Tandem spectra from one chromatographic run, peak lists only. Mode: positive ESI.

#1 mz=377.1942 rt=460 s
[
95.0856 : 103
107.0862 : 103
121.1012 : 115
131.0856 : 104
145.1014 : 186
149.0962 : 111
159.1174 : 105
313.1793 : 106
315.1588 : 217
315.1969 : 189
343.1558 : 146
343.1916 : 100
361.1654 : 281
377.1942 : 999
]

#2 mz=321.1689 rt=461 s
[
107.0855 : 131
119.0859 : 119
133.1013 : 139
135.0803 : 135
145.1016 : 116
157.1017 : 124
171.1174 : 121
257.1539 : 158
275.1639 : 148
285.1855 : 124
303.1581 : 228
304.1596 : 116
305.1752 : 132
321.1680 : 999
]

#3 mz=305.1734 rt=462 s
[
81.0700 : 77
95.0855 : 128
107.0860 : 139
133.1014 : 166
145.1013 : 88
157.1014 : 76
159.1172 : 198
171.1172 : 153
185.1326 : 76
259.1694 : 166
273.9730 : 160
287.1637 : 307
287.1967 : 102
305.1728 : 999
]

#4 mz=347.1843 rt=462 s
[
80.9481 : 77
107.0854 : 70
119.0856 : 72
133.1007 : 120
159.1171 : 77
171.1173 : 153
199.1116 : 145
269.1533 : 76
283.1701 : 169
284.1710 : 80
301.1795 : 240
311.1640 : 109
329.1751 : 227
347.1830 : 999
]

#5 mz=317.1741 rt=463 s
[
81.0702 : 101
93.0699 : 101
95.0857 : 178
119.0856 : 92
133.1010 : 105
145.1012 : 196
157.1018 : 156
197.1322 : 160
215.1439 : 196
257.1532 : 95
271.1700 : 171
277.1412 : 174
299.1639 : 270
317.1734 : 999
]

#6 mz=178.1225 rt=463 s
[
91.0543 : 158
92.0577 : 11
105.0701 : 12
119.0492 : 481
119.0857 : 12
120.0526 : 52
133.1011 : 21
161.0959 : 16
178.1227 : 999
]

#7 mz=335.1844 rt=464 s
[
95.0856 : 248
107.0855 : 217
119.0856 : 240
121.1012 : 261
133.1011 : 190
159.1168 : 204
171.1172 : 208
173.1324 : 186
243.1383 : 194
271.1691 : 188
299.1639 : 205
317.1744 : 291
317.2120 : 235
335.1833 : 999
]

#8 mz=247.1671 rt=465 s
[
124.0870 : 999
125.0904 : 68
145.1011 : 27
148.0869 : 34
150.0914 : 36
165.1137 : 24
201.1273 : 24
229.1226 : 24
247.1679 : 69
]

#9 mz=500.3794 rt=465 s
[
101.0963 : 34
109.0648 : 42
115.0753 : 198
117.0910 : 999
118.0944 : 41
121.1014 : 32
135.0806 : 44
175.1328 : 329
176.1360 : 35
233.1743 : 162
234.1784 : 37
291.2172 : 36
447.3474 : 107
484.3594 : 32
]

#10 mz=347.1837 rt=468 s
[
81.0699 : 65
95.0857 : 75
107.0859 : 70
121.1015 : 67
159.1173 : 64
173.0962 : 66
185.1329 : 71
213.1280 : 67
269.1532 : 63
283.1696 : 163
287.1654 : 76
301.1790 : 168
329.1753 : 261
347.1837 : 999
]

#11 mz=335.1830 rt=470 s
[
95.0857 : 208
119.0859 : 234
133.1013 : 173
137.0966 : 172
145.1014 : 188
159.1175 : 185
161.0964 : 164
171.1171 : 192
299.1998 : 166
301.1771 : 137
317.1746 : 245
317.2108 : 174
319.1552 : 177
335.1837 : 999
]

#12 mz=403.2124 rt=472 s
[
79.0545 : 97
93.0700 : 77
105.0698 : 123
107.0856 : 99
109.1012 : 90
119.0857 : 89
135.0801 : 196
145.1008 : 78
159.0808 : 83
175.1117 : 86
189.1269 : 82
367.1901 : 76
385.2011 : 89
403.2129 : 999
]

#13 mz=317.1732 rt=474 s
[
91.0544 : 244
93.0700 : 219
97.0651 : 90
119.0856 : 100
133.1015 : 107
139.0754 : 90
159.1170 : 104
171.1169 : 95
199.1697 : 107
253.1594 : 94
271.1687 : 237
277.1415 : 90
299.1637 : 88
317.1733 : 999
]

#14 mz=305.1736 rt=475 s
[
107.0856 : 89
119.0855 : 172
145.1014 : 83
171.1169 : 95
183.1171 : 79
185.1323 : 98
205.1223 : 161
243.1378 : 87
245.1524 : 147
259.1686 : 199
260.1714 : 86
269.1542 : 84
287.1635 : 300
305.1727 : 999
]

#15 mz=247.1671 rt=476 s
[
124.0869 : 999
125.0904 : 87
145.1011 : 30
148.0869 : 26
159.1166 : 28
165.1131 : 27
173.1330 : 26
229.0759 : 126
247.1690 : 70
]

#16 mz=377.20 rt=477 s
[
107.0858 : 551
121.1014 : 615
123.0807 : 515
133.1016 : 685
145.1014 : 627
161.0969 : 999
171.1168 : 528
285.1818 : 492
297.1840 : 621
313.1798 : 537
331.1916 : 532
343.1917 : 500
359.1852 : 614
361.1647 : 985
]

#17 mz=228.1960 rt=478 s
[
81.0701 : 478
83.0857 : 352
93.0699 : 140
95.0855 : 999
97.1012 : 303
109.1011 : 734
119.0853 : 228
133.1010 : 296
147.1168 : 166
163.9400 : 225
175.1483 : 702
176.1515 : 133
181.9509 : 133
193.1588 : 278
]

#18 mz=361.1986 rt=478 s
[
105.0701 : 90
107.0853 : 88
109.0649 : 77
133.1015 : 67
145.1012 : 66
157.1015 : 69
171.1160 : 86
199.1485 : 71
285.1461 : 62
315.1588 : 63
317.1753 : 65
343.1540 : 100
343.1909 : 160
361.1991 : 999
]

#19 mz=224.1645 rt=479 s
[
93.0698 : 99
107.0855 : 38
121.0647 : 43
121.1011 : 37
125.0709 : 42
163.0992 : 41
164.1070 : 250
165.0547 : 110
165.1106 : 47
178.1225 : 51
206.1540 : 741
207.1381 : 53
207.1573 : 151
224.1645 : 999
]

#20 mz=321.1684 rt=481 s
[
95.0856 : 104
107.0856 : 99
121.1012 : 114
133.1010 : 110
159.1173 : 228
243.1385 : 105
257.1536 : 234
259.1690 : 105
275.1650 : 112
287.1628 : 240
303.1584 : 264
303.1953 : 226
305.1747 : 286
321.1678 : 999
]

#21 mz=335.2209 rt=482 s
[
95.0855 : 572
119.0857 : 295
159.1167 : 296
171.1167 : 335
173.1330 : 428
205.1233 : 328
217.1231 : 388
219.1387 : 462
243.1376 : 392
299.2001 : 583
305.2108 : 677
317.2103 : 999
318.2137 : 423
335.2218 : 824
]

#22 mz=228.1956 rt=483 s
[
81.0701 : 426
83.0857 : 414
93.0700 : 161
95.0855 : 999
97.0648 : 113
97.1012 : 276
109.1012 : 690
119.0855 : 201
133.1012 : 246
151.1484 : 121
175.1482 : 728
176.1516 : 137
193.1588 : 292
228.1968 : 128
]

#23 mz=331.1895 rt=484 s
[
105.0698 : 130
135.0802 : 74
157.1011 : 54
171.1164 : 55
187.1114 : 65
203.1066 : 321
204.1136 : 148
208.1269 : 60
271.1697 : 67
285.1833 : 86
291.1579 : 54
313.1787 : 230
314.1797 : 69
331.1893 : 999
]

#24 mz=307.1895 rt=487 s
[
107.0855 : 245
121.1011 : 229
145.1015 : 128
147.1166 : 137
157.1225 : 119
159.1171 : 132
171.1166 : 131
173.1308 : 186
231.1389 : 127
243.1740 : 450
271.1682 : 137
289.1788 : 797
291.1592 : 296
307.1886 : 999
]

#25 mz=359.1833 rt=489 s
[
81.0702 : 25
109.1011 : 27
113.0963 : 26
183.1741 : 21
240.2321 : 999
241.2357 : 220
359.1828 : 256
]

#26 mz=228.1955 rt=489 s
[
81.0701 : 426
83.0857 : 368
93.0699 : 122
95.0855 : 999
97.1012 : 262
109.1012 : 599
111.0805 : 101
119.0855 : 184
133.1011 : 219
147.1167 : 104
175.1481 : 648
176.1515 : 130
193.1586 : 288
228.1962 : 111
]

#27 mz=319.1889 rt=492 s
[
91.0542 : 129
95.0857 : 104
107.0857 : 104
119.0855 : 125
121.1012 : 235
145.1012 : 252
147.1167 : 101
163.1121 : 230
185.1325 : 233
273.1830 : 235
283.1698 : 245
301.1791 : 415
302.1809 : 230
319.1924 : 999
]

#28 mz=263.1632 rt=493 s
[
95.0856 : 103
119.0855 : 217
143.0849 : 92
147.0804 : 102
147.1168 : 106
159.1173 : 111
161.0960 : 214
199.1487 : 95
200.0536 : 99
202.0678 : 107
228.0482 : 125
245.1165 : 119
245.1536 : 335
263.1633 : 999
]

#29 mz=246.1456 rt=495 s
[
124.0869 : 999
148.0869 : 37
165.1138 : 23
187.1117 : 25
206.1909 : 23
229.1235 : 26
246.1472 : 59
]

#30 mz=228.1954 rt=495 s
[
81.0700 : 438
83.0857 : 383
93.0699 : 120
95.0856 : 999
97.1012 : 282
109.1012 : 649
111.0804 : 104
119.0855 : 191
133.1012 : 216
147.1167 : 136
175.1481 : 663
176.1515 : 124
193.1587 : 274
228.1962 : 112
]

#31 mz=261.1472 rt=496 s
[
90.9767 : 999
95.0859 : 43
105.0699 : 60
106.0866 : 44
133.1008 : 37
145.1010 : 47
159.1164 : 48
173.1330 : 43
190.1228 : 43
201.1265 : 60
215.1446 : 44
220.9346 : 114
243.1380 : 99
261.1509 : 282
]

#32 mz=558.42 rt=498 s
[
99.0805 : 31
115.0751 : 75
117.0910 : 999
118.0947 : 63
175.1330 : 419
176.1364 : 38
233.1741 : 133
447.3458 : 88
]

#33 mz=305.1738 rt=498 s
[
81.0699 : 166
90.9768 : 95
93.0698 : 95
95.0855 : 153
107.0850 : 96
119.0856 : 191
121.1011 : 172
159.1172 : 146
199.1486 : 152
217.1585 : 86
259.1691 : 168
287.1633 : 298
287.1978 : 82
305.1721 : 999
]

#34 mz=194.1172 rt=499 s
[
81.0700 : 12
93.0700 : 12
95.0855 : 13
107.0491 : 39
121.1010 : 11
135.0440 : 549
136.0474 : 58
149.1328 : 13
177.1273 : 11
194.1175 : 999
]

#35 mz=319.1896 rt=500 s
[
91.0544 : 193
95.0854 : 202
109.1013 : 106
119.0855 : 103
145.1012 : 424
157.1013 : 207
163.1119 : 250
171.1163 : 198
181.1228 : 102
273.1854 : 161
283.1686 : 224
301.1790 : 646
302.1814 : 175
319.1888 : 999
]

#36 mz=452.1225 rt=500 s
[
81.0698 : 36
93.0702 : 29
95.0493 : 28
119.0855 : 48
123.0804 : 33
125.0593 : 29
135.0806 : 38
138.1277 : 999
139.1315 : 83
288.2319 : 105
290.2461 : 198
291.2514 : 53
417.1943 : 29
452.1210 : 850
]

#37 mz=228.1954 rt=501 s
[
81.0701 : 446
83.0857 : 400
93.0699 : 159
95.0855 : 999
97.1011 : 294
109.1012 : 668
119.0856 : 157
133.1011 : 213
147.1167 : 131
163.9399 : 140
175.1481 : 679
176.1517 : 131
193.1586 : 274
212.0656 : 249
]

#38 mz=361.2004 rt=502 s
[
93.0700 : 81
107.0856 : 77
109.1014 : 67
119.0854 : 69
171.1168 : 92
173.0968 : 64
187.1117 : 63
281.1543 : 90
325.1779 : 75
327.1590 : 160
343.1537 : 66
343.1902 : 101
345.1685 : 140
361.1989 : 999
]

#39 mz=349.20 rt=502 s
[
81.0700 : 115
107.0854 : 220
113.0595 : 117
119.0855 : 130
121.1010 : 124
143.0865 : 107
147.0804 : 137
171.1172 : 125
185.1326 : 108
313.1791 : 285
331.1917 : 468
333.1672 : 211
333.2050 : 106
349.1994 : 999
]

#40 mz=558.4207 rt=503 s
[
99.0803 : 48
115.0752 : 122
117.0910 : 999
118.0941 : 62
175.1329 : 445
176.1360 : 36
233.1746 : 160
291.2160 : 46
447.3495 : 87
]

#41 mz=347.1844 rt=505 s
[
80.9479 : 84
113.0597 : 999
135.0804 : 29
157.1014 : 38
159.1165 : 35
161.0960 : 27
169.1010 : 24
201.1276 : 28
283.1686 : 37
287.1632 : 27
301.1805 : 23
329.1737 : 35
331.1552 : 23
347.1831 : 372
]

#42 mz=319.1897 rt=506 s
[
95.0857 : 187
119.0858 : 202
121.1014 : 263
145.1007 : 299
163.1120 : 293
185.1326 : 166
231.9945 : 279
250.0055 : 197
259.1687 : 167
273.1837 : 158
283.1701 : 264
301.1786 : 555
302.1824 : 161
319.1893 : 999
]

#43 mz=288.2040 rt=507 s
[
90.9767 : 205
166.0976 : 23
220.9348 : 67
247.1780 : 999
248.1813 : 222
265.1892 : 21
]

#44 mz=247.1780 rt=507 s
[
124.0869 : 999
125.0905 : 67
148.0867 : 27
165.1136 : 27
229.1224 : 23
247.1780 : 970
]

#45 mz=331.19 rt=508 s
[
95.0857 : 71
105.0700 : 81
109.1015 : 78
113.0597 : 325
121.1015 : 68
133.1013 : 80
135.1165 : 86
145.1016 : 86
183.1157 : 72
208.1278 : 75
285.1855 : 109
291.1568 : 85
313.1800 : 222
331.1890 : 999
]

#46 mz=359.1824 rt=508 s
[
81.0697 : 63
95.0853 : 61
107.0856 : 79
111.0806 : 56
149.1327 : 50
171.1173 : 53
185.0273 : 62
233.1388 : 66
295.1704 : 66
295.2070 : 53
315.1564 : 53
341.1727 : 75
341.2124 : 58
359.1830 : 999
]

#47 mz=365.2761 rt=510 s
[
126.0525 : 589
127.0561 : 22
240.2321 : 342
241.2357 : 73
262.2137 : 499
263.2171 : 105
307.2713 : 603
308.2745 : 160
343.1125 : 20
365.2775 : 999
]

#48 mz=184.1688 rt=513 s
[
84.9598 : 370
86.0965 : 124
102.9702 : 69
114.9565 : 19
116.9719 : 36
117.9798 : 50
120.9810 : 23
125.9858 : 21
129.0177 : 16
134.0125 : 18
143.9968 : 57
161.9698 : 19
162.0074 : 77
184.1695 : 999
]

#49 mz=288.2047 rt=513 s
[
90.9767 : 984
113.0593 : 45
124.0871 : 82
166.0974 : 83
220.9346 : 269
247.1779 : 999
248.1813 : 210
271.1690 : 71
]

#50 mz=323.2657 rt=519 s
[
87.0441 : 58
262.2138 : 999
263.2173 : 194
308.2422 : 37
323.2662 : 413
]

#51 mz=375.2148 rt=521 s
[
81.0701 : 75
93.0699 : 97
105.0694 : 72
107.0850 : 69
109.1017 : 103
119.0856 : 96
145.1005 : 79
147.0799 : 83
171.1171 : 84
311.1978 : 93
331.1915 : 103
352.8525 : 87
357.2060 : 123
375.2159 : 999
]

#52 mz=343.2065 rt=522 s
[
89.0598 : 10
93.0703 : 7
95.0856 : 9
107.0855 : 8
119.0858 : 7
138.8459 : 7
147.0799 : 8
157.1016 : 8
240.2321 : 228
241.2358 : 43
303.1554 : 11
325.1803 : 9
326.3078 : 7
343.2106 : 999
]

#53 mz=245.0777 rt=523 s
[
88.0760 : 96
103.0243 : 38
111.0810 : 62
112.1525 : 39
119.0860 : 45
145.1013 : 56
171.1171 : 54
175.1470 : 54
185.1320 : 97
199.1115 : 46
227.0262 : 45
227.1423 : 49
245.0780 : 999
]

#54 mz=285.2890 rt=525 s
[
86.0965 : 27
95.0854 : 37
109.1013 : 29
173.1325 : 46
183.1741 : 26
240.2321 : 999
241.2355 : 220
245.0783 : 830
285.2894 : 550
]

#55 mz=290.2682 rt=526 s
[
86.0603 : 13
88.0757 : 79
90.9768 : 8
118.0865 : 36
122.0811 : 75
242.2478 : 372
243.2510 : 86
272.2581 : 20
273.1843 : 18
290.2684 : 999
]

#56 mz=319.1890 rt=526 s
[
80.9479 : 128
91.0543 : 397
93.0701 : 152
95.0856 : 180
119.0856 : 162
121.1012 : 296
136.1121 : 182
145.1010 : 174
159.1166 : 143
197.1310 : 132
273.1842 : 162
301.1797 : 483
303.1581 : 173
319.1884 : 999
]

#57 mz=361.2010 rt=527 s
[
90.9767 : 106
91.0543 : 76
107.0853 : 80
119.0855 : 104
123.0802 : 68
131.0853 : 94
147.1164 : 59
159.1168 : 77
171.1171 : 71
297.1478 : 61
301.1804 : 62
321.1653 : 86
343.1908 : 97
361.1986 : 999
]

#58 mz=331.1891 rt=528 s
[
81.0701 : 100
93.0701 : 67
95.0854 : 93
107.0858 : 60
109.1014 : 66
157.1007 : 71
171.1167 : 56
183.1170 : 68
285.1838 : 108
295.1692 : 65
313.1793 : 194
315.1604 : 60
315.1952 : 246
331.1885 : 999
]

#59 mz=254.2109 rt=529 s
[
79.0545 : 136
81.0699 : 499
83.0858 : 177
95.0855 : 487
107.0856 : 178
109.1013 : 483
121.1013 : 352
123.0806 : 161
135.1167 : 330
191.1797 : 146
195.1375 : 999
208.2062 : 273
212.9559 : 167
254.2112 : 858
]

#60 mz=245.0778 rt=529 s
[
87.0718 : 7
88.0757 : 11
106.0859 : 8
131.0848 : 8
147.1562 : 7
157.1014 : 11
185.1320 : 9
199.1482 : 8
203.1066 : 10
222.0547 : 7
222.9926 : 8
228.2303 : 9
241.0019 : 9
245.0784 : 999
]

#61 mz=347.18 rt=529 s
[
80.9482 : 93
84.9599 : 132
91.0543 : 42
197.0124 : 69
207.0326 : 123
225.0435 : 652
243.0545 : 205
251.0225 : 447
269.0331 : 735
283.1703 : 35
307.0480 : 999
325.0592 : 497
329.1750 : 71
347.1838 : 203
]

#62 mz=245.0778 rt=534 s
[
148.0762 : 7
197.0120 : 7
241.0018 : 14
245.0782 : 999
]

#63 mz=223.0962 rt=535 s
[
149.0232 : 999
150.0265 : 114
177.0544 : 220
178.0578 : 33
]

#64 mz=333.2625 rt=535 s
[
81.0701 : 672
85.1013 : 199
93.0701 : 189
95.0855 : 650
109.1011 : 400
113.0962 : 261
121.1012 : 300
123.1169 : 205
127.1119 : 241
133.1011 : 252
135.1169 : 271
147.1166 : 196
279.2313 : 999
280.2352 : 282
]

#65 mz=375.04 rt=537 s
[
245.0784 : 999
246.0816 : 157
331.1891 : 24
]

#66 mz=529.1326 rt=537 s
[
84.9600 : 65
85.0286 : 72
145.0494 : 27
197.0129 : 22
225.0440 : 348
243.0539 : 113
251.0223 : 335
269.0327 : 544
270.0355 : 67
307.0483 : 999
308.0515 : 176
325.0587 : 584
326.0628 : 78
348.0754 : 24
]

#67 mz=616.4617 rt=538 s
[
99.0807 : 47
101.0966 : 35
115.0754 : 117
117.0909 : 999
118.0943 : 71
175.1329 : 402
176.1370 : 45
233.1746 : 107
447.3460 : 78
]

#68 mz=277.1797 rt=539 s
[
107.0856 : 47
123.0809 : 40
131.0851 : 34
161.0966 : 34
171.1377 : 49
175.1113 : 38
179.1066 : 116
213.9224 : 331
231.9339 : 108
235.1691 : 951
236.1721 : 171
236.9387 : 38
259.1694 : 88
277.1788 : 999
]

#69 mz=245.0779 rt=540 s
[
93.0699 : 82
106.0863 : 105
109.0644 : 58
119.0850 : 54
143.0848 : 71
157.1022 : 72
176.9717 : 78
185.1315 : 54
199.1476 : 87
227.1058 : 72
227.1434 : 66
228.0753 : 55
228.2327 : 94
245.0781 : 999
]

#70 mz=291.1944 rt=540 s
[
107.0855 : 74
121.1012 : 75
157.1011 : 87
171.1167 : 94
175.1120 : 102
203.1432 : 194
215.1443 : 87
229.1588 : 92
231.1749 : 302
255.1736 : 92
273.1534 : 84
273.1846 : 999
274.1875 : 265
291.1948 : 768
]

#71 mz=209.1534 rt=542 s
[
84.9598 : 140
85.9631 : 23
86.9557 : 13
86.9641 : 14
102.9701 : 19
125.9861 : 15
143.9972 : 23
145.0002 : 16
150.0661 : 80
151.0388 : 21
168.0766 : 64
192.1015 : 52
194.1306 : 27
209.1536 : 999
]

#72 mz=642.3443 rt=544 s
[
81.9815 : 16
92.1292 : 19
176.0598 : 22
226.1465 : 20
334.1932 : 90
481.2608 : 38
536.2634 : 195
537.2675 : 78
642.3450 : 999
]

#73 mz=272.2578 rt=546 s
[
86.0603 : 17
100.0757 : 717
101.0790 : 52
104.0707 : 38
231.1363 : 73
254.2477 : 126
255.2504 : 30
272.2582 : 999
]

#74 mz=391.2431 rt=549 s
[
149.0235 : 999
150.0267 : 93
167.0340 : 103
247.1688 : 27
265.1771 : 40
391.2473 : 376
]

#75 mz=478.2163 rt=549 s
[
112.1121 : 999
113.1154 : 89
238.2165 : 42
350.3056 : 194
351.3091 : 60
478.2148 : 114
]

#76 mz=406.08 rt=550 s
[
87.0442 : 26
93.0701 : 29
107.0856 : 31
121.1016 : 35
131.0856 : 32
149.0960 : 27
157.1012 : 32
159.1168 : 28
246.1460 : 190
247.1494 : 33
264.1564 : 36
278.1723 : 999
279.1761 : 167
389.2418 : 28
]

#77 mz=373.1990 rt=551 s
[
81.0702 : 57
90.9763 : 104
95.0854 : 53
107.0854 : 77
109.0646 : 95
119.0857 : 63
123.0807 : 57
145.1008 : 74
220.9348 : 97
309.1841 : 71
328.1984 : 61
344.8602 : 53
355.1875 : 57
373.1989 : 999
]

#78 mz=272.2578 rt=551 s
[
100.0756 : 765
101.0789 : 48
104.0705 : 29
254.2475 : 75
255.2511 : 20
272.2580 : 999
]

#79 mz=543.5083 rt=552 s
[
100.0757 : 172
254.2477 : 25
272.2581 : 999
273.2612 : 192
]

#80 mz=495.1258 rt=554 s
[
81.0700 : 54
93.0702 : 60
95.0853 : 61
101.0604 : 54
123.0812 : 68
173.0971 : 52
173.1322 : 47
190.8634 : 48
367.2119 : 59
495.1281 : 999
]

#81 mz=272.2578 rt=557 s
[
100.0758 : 755
101.0789 : 40
104.0708 : 22
231.2514 : 84
254.2478 : 108
255.2505 : 32
272.2584 : 999
]

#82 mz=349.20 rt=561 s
[
83.0858 : 132
97.0285 : 266
107.0857 : 999
109.0645 : 132
119.0856 : 148
125.0964 : 654
133.1012 : 123
161.0961 : 124
189.1279 : 139
262.1413 : 271
287.1996 : 237
315.1948 : 276
331.1908 : 140
349.1974 : 867
]

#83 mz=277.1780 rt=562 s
[
81.0701 : 40
95.0858 : 35
107.0492 : 466
109.1013 : 29
119.0858 : 36
149.0602 : 193
163.1113 : 31
166.0865 : 999
213.9231 : 103
219.1747 : 69
222.1494 : 296
235.1693 : 124
259.1699 : 34
277.1784 : 424
]

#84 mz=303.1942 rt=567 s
[
81.0701 : 213
90.9767 : 248
93.0699 : 110
95.0855 : 202
105.0699 : 130
107.0856 : 359
113.0600 : 121
121.1013 : 349
123.1170 : 250
135.1170 : 999
147.1169 : 112
157.1020 : 188
285.1848 : 324
303.1934 : 971
]

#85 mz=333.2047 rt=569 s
[
81.0701 : 93
95.0855 : 182
105.0336 : 558
109.1014 : 219
119.0855 : 96
121.1013 : 174
123.0804 : 91
133.1011 : 92
271.1690 : 201
287.1992 : 163
314.9833 : 197
315.1951 : 238
317.1745 : 649
333.2027 : 999
]

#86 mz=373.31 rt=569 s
[
90.9768 : 22
95.0856 : 54
109.1013 : 27
119.0857 : 21
131.0853 : 25
254.2478 : 999
255.2513 : 195
275.2005 : 105
333.2022 : 21
339.1955 : 23
355.2261 : 22
373.3056 : 80
]

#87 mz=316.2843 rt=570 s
[
81.0701 : 999
83.0857 : 889
95.0857 : 907
97.1013 : 991
105.0696 : 430
107.0858 : 436
109.1013 : 808
111.1167 : 440
119.0856 : 429
133.1011 : 469
245.2263 : 586
263.2361 : 542
271.1689 : 433
299.2001 : 449
]

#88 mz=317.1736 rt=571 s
[
81.0701 : 153
95.0857 : 223
105.0701 : 198
107.0855 : 80
109.1012 : 92
113.0596 : 254
119.0859 : 133
121.1014 : 210
145.1013 : 86
157.1013 : 145
271.2056 : 85
299.1633 : 152
299.1978 : 132
317.1730 : 999
]

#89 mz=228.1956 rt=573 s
[
81.0701 : 439
83.0857 : 420
93.0700 : 121
95.0856 : 999
97.1012 : 290
109.1012 : 666
119.0856 : 184
133.1012 : 232
147.1167 : 120
151.1481 : 116
175.1482 : 712
176.1515 : 127
193.1587 : 259
228.1965 : 123
]

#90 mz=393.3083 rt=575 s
[
126.0526 : 524
127.0560 : 30
220.9460 : 53
231.1381 : 17
249.1488 : 43
268.2632 : 253
269.2666 : 46
290.2451 : 408
291.2484 : 126
335.3030 : 539
336.3063 : 166
359.0505 : 18
377.0614 : 119
393.3091 : 999
]

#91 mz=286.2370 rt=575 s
[
81.0701 : 347
83.0857 : 359
95.0856 : 839
97.1013 : 294
109.1013 : 601
119.0856 : 202
133.1012 : 241
175.1482 : 999
176.1516 : 181
193.1588 : 568
210.1853 : 290
211.1691 : 243
228.1960 : 999
229.1993 : 199
]

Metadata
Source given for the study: environmental samples
Acquired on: Q Exactive
Preparation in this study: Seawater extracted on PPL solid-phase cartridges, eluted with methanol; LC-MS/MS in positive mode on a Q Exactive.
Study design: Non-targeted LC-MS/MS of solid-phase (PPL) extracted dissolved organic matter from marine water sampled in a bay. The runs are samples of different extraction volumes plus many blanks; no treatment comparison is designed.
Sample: method: positive mode; material: seawater dissolved organic matter; extract: PPL solid-phase extraction
Dataset: Marine DOM Hawaii K-Bay Survey
Keywords: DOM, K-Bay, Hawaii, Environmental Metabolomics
